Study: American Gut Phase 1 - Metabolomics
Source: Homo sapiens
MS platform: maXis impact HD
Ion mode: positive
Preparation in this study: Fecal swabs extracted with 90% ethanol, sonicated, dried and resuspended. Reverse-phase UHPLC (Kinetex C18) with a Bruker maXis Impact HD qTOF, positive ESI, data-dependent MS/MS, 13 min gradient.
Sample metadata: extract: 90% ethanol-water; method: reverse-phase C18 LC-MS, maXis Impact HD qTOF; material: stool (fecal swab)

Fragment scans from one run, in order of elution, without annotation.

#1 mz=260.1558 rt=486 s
175.0617 100
164.0708 21
121.0626 17
148.0681 14

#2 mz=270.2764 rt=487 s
270.2778 100
85.0995 8
253.1865 6
127.0705 5
125.1317 5
230.1431 5
83.0693 4

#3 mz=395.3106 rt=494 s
395.3158 100
393.3206 18
135.1187 7
379.3030 6
323.2669 6
360.2841 6
393.2717 6
248.0475 5
315.1844 5
393.2101 5
97.1013 4
352.1923 4
373.2095 4
382.4066 4
267.1294 4
351.3645 4
245.2222 4
189.1205 4
335.2249 3

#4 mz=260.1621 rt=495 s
260.1615 100
175.0629 14
246.0631 7
188.0703 5
128.0516 4
241.8865 3
162.0522 3
158.0524 2
244.0212 2

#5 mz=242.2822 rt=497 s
242.2831 100
85.1005 10
240.1534 3
139.0719 2
223.1668 2
99.1141 2
190.8632 2
159.1039 1

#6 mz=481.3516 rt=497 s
481.3519 100
311.2942 34
479.3200 17
421.3366 10
87.0424 9
312.2964 8
175.1186 8
98.9819 8
217.1495 7
139.0731 7
295.0397 7
143.0999 6
283.2566 6
175.0925 6
478.8256 6
421.4494 6
479.2449 6
478.4980 5
373.1750 5
478.4146 5
161.1289 5
202.1836 4
461.6804 4

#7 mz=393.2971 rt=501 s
393.2944 100
109.0985 14
149.0179 7
165.1680 6
379.3065 6
391.3002 5
145.1032 5
135.1187 5
319.2239 5
149.1260 5
199.1472 4
344.3332 4
89.0562 4
151.0364 4
191.1734 3
205.1895 3
389.0832 3
389.7046 3
247.2211 3

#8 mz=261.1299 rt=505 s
261.1287 100
175.0634 63
176.0690 43
203.0912 35
121.0266 34
174.0465 33
188.0697 24
190.0860 21

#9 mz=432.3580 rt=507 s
98.9829 100
432.3584 26
109.0974 17
116.9930 15
311.2997 12
152.0816 11
430.3843 9
412.3757 7
147.0777 7
151.0764 6
164.9859 6
267.1759 6
196.9685 6
213.0047 6
352.1761 6
178.9993 5
135.1164 5
174.0947 5
191.1047 5
267.0839 5
95.0842 5
217.9993 5
180.9802 4
198.9915 4
113.1278 4
195.9950 4
191.0458 4
430.4324 4

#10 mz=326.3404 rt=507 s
284.2963 100
326.3382 85
285.2955 30
127.1173 12
267.2922 11
191.1014 9
97.0632 9
310.3040 9
190.0233 8
279.8985 8
284.8098 8
286.2975 8
209.1116 7
147.1128 7
261.1993 7
186.2172 6
282.1682 6
241.1195 5
284.2458 5
243.2083 5
324.3354 5
170.0961 4

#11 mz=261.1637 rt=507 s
261.1671 100
175.0605 85
188.0700 60
147.0676 31
120.0062 15
146.0566 15
221.1095 12
176.0659 12
230.1490 10

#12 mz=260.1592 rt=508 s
260.1632 100
175.0665 11
146.0578 9
165.1640 5
218.0147 4
258.2827 4

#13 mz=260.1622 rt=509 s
260.1632 100
175.0581 13
188.0710 5
258.2758 5
87.0437 5
176.0567 4
185.1131 3
182.1999 3
190.1105 2

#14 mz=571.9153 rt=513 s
569.4022 100
570.4062 56
173.1505 33
115.1096 25
214.1523 14
117.0914 12
86.0588 10
185.1331 9
249.2052 6
569.3317 6
231.1881 5
485.3398 5
543.3871 4
309.2261 4
123.1075 4
557.4575 4
275.1048 4
371.2352 4
137.1039 3
312.3047 3
199.1632 3
148.0822 3
429.2820 3
427.3186 3
374.2979 3
532.1848 3
175.1350 3
140.0674 3

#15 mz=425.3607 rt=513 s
425.3607 100
348.7776 9
348.0229 9
105.0671 8
213.1053 8
230.2425 7
423.3276 7
147.0784 7
162.0825 7
247.2017 6
423.3983 6
86.0952 6
121.0984 6
117.0878 6
187.1748 6
393.3522 6
181.9482 5
247.1717 4
382.1262 4
423.3001 4

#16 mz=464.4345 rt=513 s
447.4022 100
311.2901 61
89.0573 51
403.3726 49
195.1193 33
111.1128 27
139.0762 20
448.4058 19
199.1364 18
421.3686 18
312.2918 17
445.3602 17
160.0723 16
123.1135 16
333.0833 15
161.0977 15
99.0422 14
462.3705 14
423.3609 14
127.0131 13
384.7412 13
133.0827 13
151.0967 13
185.2133 11
242.2842 11
310.8719 10
325.2012 10
245.2290 10

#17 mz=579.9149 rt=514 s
173.1509 100
311.2908 73
115.1089 59
272.1968 51
185.1290 35
117.0928 31
175.1290 29
347.3015 24
222.1454 23
99.0757 22
177.1053 22
265.1719 22
98.9874 20
258.7833 20
429.2985 20
101.0952 19
81.0323 19
312.3071 19
560.4858 19
301.2205 18
540.4443 18
558.4727 18
559.4734 18
561.5145 18
574.5375 18
87.0824 17
387.3524 17
215.1228 17

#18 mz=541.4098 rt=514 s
541.4104 100
283.2628 42
87.0459 17
282.2894 14
300.3045 12
302.3015 11
299.3010 10
199.1321 10
257.2733 10
174.9838 9
498.2532 9
142.0231 8
147.1122 8
261.1709 8
284.2867 8
394.2012 7
370.0195 7
135.0747 7
307.2684 7
311.2987 7
539.2649 7
114.1450 6
283.1800 6
228.1949 6
284.8020 6
263.0827 5
315.1344 5
538.6087 5

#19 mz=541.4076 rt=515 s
541.4076 100
283.2773 12
215.1459 7
146.1112 6
538.5386 6
539.4069 6
142.0211 6
256.2662 6
298.2711 5
207.0594 5
99.0840 5
109.0963 5
242.2561 5
284.2978 5
311.2901 5
539.8583 5
299.2984 4
510.8334 4
515.6069 4
539.3436 4
101.0539 4
115.0717 4
126.0244 4
355.0664 4
171.1311 4
247.2444 4
97.0991 4
281.2939 4

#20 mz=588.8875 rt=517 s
227.1994 100
588.8857 47
311.2927 35
585.9041 20
117.0901 16
115.1128 11
586.4166 11
585.4385 10
186.1231 7
199.1664 7
173.1546 7
585.4110 7
309.2745 6
183.1713 6
339.3266 6
189.1330 6
586.0472 6
228.2023 5
103.0360 5
388.3016 5
256.2251 4
389.2162 4
101.0915 4
265.2400 4
229.2248 4
416.3650 4
199.1233 4
284.2674 4

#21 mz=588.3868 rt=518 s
588.3846 100
227.1987 86
586.4052 37
311.2927 37
585.9066 24
115.1084 16
117.0886 15
175.1285 12
283.2624 12
558.0112 12
585.3627 11
199.1720 10
123.1148 10
193.1224 10
199.1267 9
87.0371 9
115.0752 9
223.1501 8
586.0529 8
585.4026 8
572.5052 7
585.4369 7
138.0950 7
177.1062 7
246.1675 6
525.4260 6
233.1687 6
81.0412 6

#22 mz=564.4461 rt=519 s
311.2931 100
227.1994 54
564.4445 24
310.3127 18
117.0877 14
175.1294 14
312.2945 13
131.0678 13
282.2818 11
562.3303 10
89.0593 8
103.0349 8
228.2037 8
561.3313 6
281.2908 6
561.4088 5
516.3176 5
302.2144 5
309.3215 4
369.2316 4
87.0433 4
97.0998 4
285.1398 4
289.1603 4
253.1842 4
255.2351 4
218.1626 4
99.0774 4

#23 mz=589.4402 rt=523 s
199.1678 100
227.1979 99
117.0892 60
115.1086 37
255.2290 36
171.1382 26
175.1328 25
173.1517 22
233.1722 22
310.3097 14
228.2007 14
291.2129 12
137.1113 11
186.1054 10
586.4348 9
575.4594 9
587.4191 8
234.1725 7
144.1012 6
292.2136 6
87.0412 6
172.0831 6
101.0946 6
200.1357 6
587.3651 5
166.1287 5
385.2256 5
108.0833 5

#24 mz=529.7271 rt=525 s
117.0890 100
175.1329 49
146.1119 30
311.2846 21
233.1691 21
197.1917 16
471.3934 15
215.1634 14
97.1032 12
339.3259 12
231.1965 10
262.1946 9
146.0599 9
292.2181 9
490.4648 9
137.1064 9
281.2447 9
177.1246 8
336.3293 8
514.4958 8
227.1885 8
408.3947 8
526.3353 8
434.3103 8
511.3824 8
190.8970 7
422.9973 7
345.3494 7

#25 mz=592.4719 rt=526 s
227.1982 100
199.1688 99
255.2287 99
171.1350 51
117.0884 45
115.1089 41
310.3099 40
173.1484 28
175.1314 23
200.1713 19
87.0426 16
291.2208 16
233.1748 15
256.2301 14
176.1357 13
589.4251 11
228.1997 11
575.4528 9
174.1537 9
86.0584 9
168.0983 8
309.3255 8
311.3096 8
327.3470 8
589.5695 8
224.9414 7
300.0672 7
465.3434 7

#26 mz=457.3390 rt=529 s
457.3380 100
227.1953 14
98.9832 8
121.0120 7
131.0862 7
85.0629 7
339.1289 7
454.4337 6
387.7459 5
455.3344 5
237.1597 5
411.2664 5
173.0911 5
256.2556 4
455.4123 4

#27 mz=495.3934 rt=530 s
98.9828 100
267.1691 51
203.1254 28
435.3583 23
457.3380 19
289.1701 12
85.0978 9
458.3436 9
477.4469 9
493.5559 9
129.0902 9
123.1192 9
265.0174 9
228.2095 8
436.3598 8
116.9931 8
482.3070 8
140.0689 7
273.2461 7
453.3274 7
121.0127 7
493.5220 7
388.3526 6
205.7739 5
242.2799 5
283.1735 5
171.1349 5
270.2134 5

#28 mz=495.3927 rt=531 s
98.9831 100
267.1686 38
493.5540 19
435.3610 17
457.3394 13
255.2261 11
268.1651 8
121.0981 8
175.1314 8
458.3432 7
425.3821 7
476.4312 7
341.0787 6
439.3828 6
157.0906 6
246.1239 6
458.2852 6
190.9048 5
269.1740 5
405.8223 5
177.1579 5
270.3259 5
233.2299 4
89.0563 4
144.1326 4
285.1822 4
278.0084 4
259.1657 4

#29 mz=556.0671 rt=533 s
117.0897 100
124.0845 52
175.1279 24
554.4197 22
553.3977 18
81.0295 17
215.1460 16
101.0928 16
233.1719 15
186.1204 13
554.3732 13
244.1616 11
311.2935 11
118.0923 11
99.0778 10
227.1992 9
285.1431 9
431.2984 9
258.1997 8
191.1775 8
417.0544 8
201.8081 8
87.0421 8
177.1113 8
273.1965 8
553.4401 8
281.2746 7
284.8095 7

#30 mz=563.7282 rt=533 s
310.3112 100
282.2744 74
309.3210 51
561.3163 42
283.2773 41
299.3001 38
117.0871 35
101.0569 24
311.3182 20
327.3377 19
186.1287 19
311.2980 18
515.3170 17
371.2410 16
245.1732 15
281.2968 15
282.1617 13
307.2698 13
389.2534 13
351.1794 13
87.0410 12
496.8320 12
331.2024 11
380.2197 11
85.0918 10
99.0808 10
256.2532 10
447.8062 10

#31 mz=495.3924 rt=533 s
98.9817 100
435.3549 18
436.3777 16
267.1693 12
116.9941 8
268.1781 8
457.3416 7
435.2686 6
85.0971 6
269.1790 5
493.5435 5
475.4327 4
100.9880 4
167.1760 4
341.1902 4
133.0987 4
123.1128 4
219.2096 4
236.1333 4
264.7582 4
283.2616 3
325.2788 3
95.0861 3
283.1726 3
377.3717 3
479.3323 3
177.1536 3
270.1698 3

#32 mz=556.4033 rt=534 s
117.0885 100
124.0854 51
186.1197 44
175.1311 42
233.1735 34
81.0303 33
234.1782 18
146.1075 17
554.4117 17
224.7849 15
553.8462 14
264.1896 13
447.3065 12
254.1906 12
99.0771 12
195.1514 12
270.7121 12
291.2098 12
320.2354 11
167.1785 10
545.3604 10
554.8751 10
292.2151 10
215.1409 10
224.1649 10
197.1506 9
496.3485 9
539.3491 9

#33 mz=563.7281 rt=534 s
310.3085 100
282.2783 42
561.3199 38
311.3100 21
327.3401 19
281.2904 19
560.3798 17
283.2859 14
215.1439 10
544.1309 10
545.5134 10
328.3606 10
244.1596 9
175.1262 9
185.1338 9
273.1930 9
133.0866 8
117.0886 8
86.0887 8
125.0950 8
231.1867 8
457.2563 8
328.3297 8
547.3441 7
297.3214 7
255.1688 7
300.3027 7
177.1035 7

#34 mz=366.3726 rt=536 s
366.3695 100
349.3421 25
83.0840 15
123.1170 10
212.1958 9
177.1616 8
135.1181 8
156.1324 8
269.2625 8
332.3406 8
350.3352 8
254.2497 7
114.0833 7
124.1238 6
255.2672 6
139.1041 6
224.2053 6
128.1091 6
144.1339 6
199.1635 6
282.3143 5
163.1467 5

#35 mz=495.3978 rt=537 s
98.9818 100
435.3577 18
267.1615 11
457.3431 10
87.0420 10
458.3429 4
436.3815 4
493.2253 4
268.1703 3
437.3649 3
95.0840 3
377.2282 3
427.2564 3
197.1171 3
261.1672 3
492.4601 3
436.3539 3
493.5713 3
263.8043 2
475.4445 2
493.5421 2
157.1156 2
284.1767 2
479.2445 2

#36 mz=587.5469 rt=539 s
587.5519 100
115.0745 15
351.2575 12
233.1682 11
585.5023 11
117.0887 10
213.1812 10
227.1972 9
173.1562 9
208.1408 8
558.0273 8
145.1190 8
333.0016 8
371.2867 8
446.3346 8
584.4014 8
134.1003 8
279.2283 8
411.9799 8
291.2140 7
311.2921 7
586.0136 7
161.1154 7
175.1315 7
103.0688 6
548.4997 6
584.4752 6
273.1782 6

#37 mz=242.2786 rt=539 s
85.1011 100
148.0849 47
142.1508 39
116.0603 36
195.0544 33

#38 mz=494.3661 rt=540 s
98.9817 100
435.3591 16
267.1737 13
457.3398 9
436.3678 7
116.9927 4
268.1756 4
137.0101 3
371.7095 3
492.5357 3
188.0385 3
215.1407 3
205.1128 3
269.2039 3
283.2679 3
475.1148 3
403.3865 2
473.4493 2
107.0828 2
267.1193 2
433.3502 2

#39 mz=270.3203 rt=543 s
151.1466 100
99.1174 85
100.0736 44
194.0832 39

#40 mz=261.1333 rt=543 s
172.0683 100
175.0632 79
148.0758 42
200.1032 35
259.1871 33

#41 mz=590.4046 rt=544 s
587.5434 100
588.5464 47
590.3996 14
256.2372 13
255.2287 11
310.3142 9
279.8749 9
588.4073 9
197.1364 7
545.3661 7
290.7057 6
321.2270 6
177.1072 6
267.1806 6
328.2690 6
587.4446 6
81.0323 6
166.1303 6
587.8118 6
111.1160 6
199.1652 6
308.3017 6
273.1588 5
337.2115 5
178.0987 5
531.2579 5
587.4055 5
227.1799 5

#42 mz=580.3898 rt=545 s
580.3904 100
117.0896 51
255.2225 22
87.0454 19
282.2778 18
175.1298 15
186.1175 15
559.4695 14
215.1468 13
227.2020 13
233.1719 13
120.9033 12
253.1766 12
561.5002 11
145.1165 9
211.1194 9
213.1420 9
284.3048 9
241.2495 8
377.2183 8
559.8660 8
283.2850 8
309.3395 8
578.4970 8
149.1339 7
379.1812 7
139.1471 7
427.2693 7

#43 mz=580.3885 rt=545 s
580.3854 100
117.0916 31
175.1329 24
310.3132 21
578.3998 19
282.2728 17
215.1402 16
255.2302 13
186.1336 12
227.1949 12
233.1754 12
273.1790 12
89.0583 11
493.3045 11
135.1215 10
563.5450 9
577.5177 9
321.1975 9
578.4819 9
371.2429 8
280.2679 8
322.2135 8
323.2137 8
331.2335 8
540.3846 8
244.1615 7
299.3007 7
559.3608 7

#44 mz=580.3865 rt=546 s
580.3859 100
117.0900 46
227.1976 36
577.9111 30
233.1737 27
186.1248 22
255.2274 22
244.1640 22
578.4152 19
81.0268 14
282.2773 14
324.2904 14
175.1305 14
101.0584 13
283.2589 11
115.0725 10
256.2342 9
199.1663 9
215.1455 9
176.1243 9
577.2500 9
487.3137 9
493.2890 9
81.0721 9
331.2501 9
576.7248 8
577.4727 8
390.2809 7

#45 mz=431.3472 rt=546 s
98.9822 100
431.3519 19
429.3736 13
116.9937 13
429.2875 11
429.3160 8
167.0668 6
165.0902 6
151.0709 5
205.1225 4
415.2609 4
303.2233 3
189.1002 3
173.0979 3
231.1362 3
135.0785 3
166.0901 3
191.1136 3
305.2411 3
203.0315 3
217.1246 3
110.1048 3
177.0855 3
131.0811 2
137.0553 2
267.1689 2

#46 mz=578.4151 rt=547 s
117.0890 100
227.1982 52
175.1280 50
233.1753 46
81.0314 39
215.1446 30
302.2096 29
186.1216 27
255.2281 25
115.0749 22
137.1046 22
389.2578 22
204.1595 21
244.1639 19
157.0981 18
576.4090 17
311.3203 17
340.2287 16
221.7708 15
166.1282 15
295.2286 15
559.4895 15
87.0464 14
481.4026 14
545.2698 14
575.3551 14
576.4850 14
198.1249 14

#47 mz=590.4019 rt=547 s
587.5461 100
590.4016 74
588.5494 47
310.3100 17
175.1290 16
389.2522 14
244.1656 12
117.0860 11
186.1198 11
496.8409 10
165.0924 9
282.6885 9
587.4177 9
562.3461 9
178.1044 8
175.0711 8
189.1348 8
409.2557 8
457.3374 7
587.4863 7
146.1152 7
384.7600 7
179.1429 7
215.1485 7
248.1662 7
423.9821 7
438.7784 7
583.3847 7

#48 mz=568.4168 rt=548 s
282.2780 100
565.5651 90
310.3091 88
566.5697 46
311.3129 27
283.2805 21
281.2944 20
299.3038 19
327.3370 17
309.3249 17
175.1309 17
117.0900 4
204.1552 4
300.2999 4
328.3412 4
146.1101 3
244.7461 2

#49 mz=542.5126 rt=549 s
542.5178 100
524.5109 36
525.5225 18
252.2667 14
312.2932 14
540.5375 14
284.2893 12
271.1237 9
506.5139 9
270.2783 9
282.2757 9
521.4016 9
523.3868 9
329.1497 9
539.4557 9
177.0528 8
199.1745 8
220.2110 8
223.0717 8
147.0546 7
117.0884 7
154.1572 7
507.5095 7
87.0415 7
288.2878 7
256.2585 6
266.2849 6
276.0277 6

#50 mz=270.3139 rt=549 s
172.0829 100
153.1227 94
85.0983 83
126.1365 71

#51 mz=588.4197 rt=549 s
186.1249 100
310.3111 93
117.0885 90
157.0989 76
89.0592 55
204.1573 54
336.8795 45
586.0549 43
271.1571 37
531.2594 36
269.2284 35
332.2150 35
267.1797 34
273.1811 34
390.2143 34
509.8178 34
101.0562 33
178.1078 33
98.9831 31
313.1995 30
132.1019 28
342.3043 28
586.4697 28
307.2629 27
171.1358 26
445.3490 26
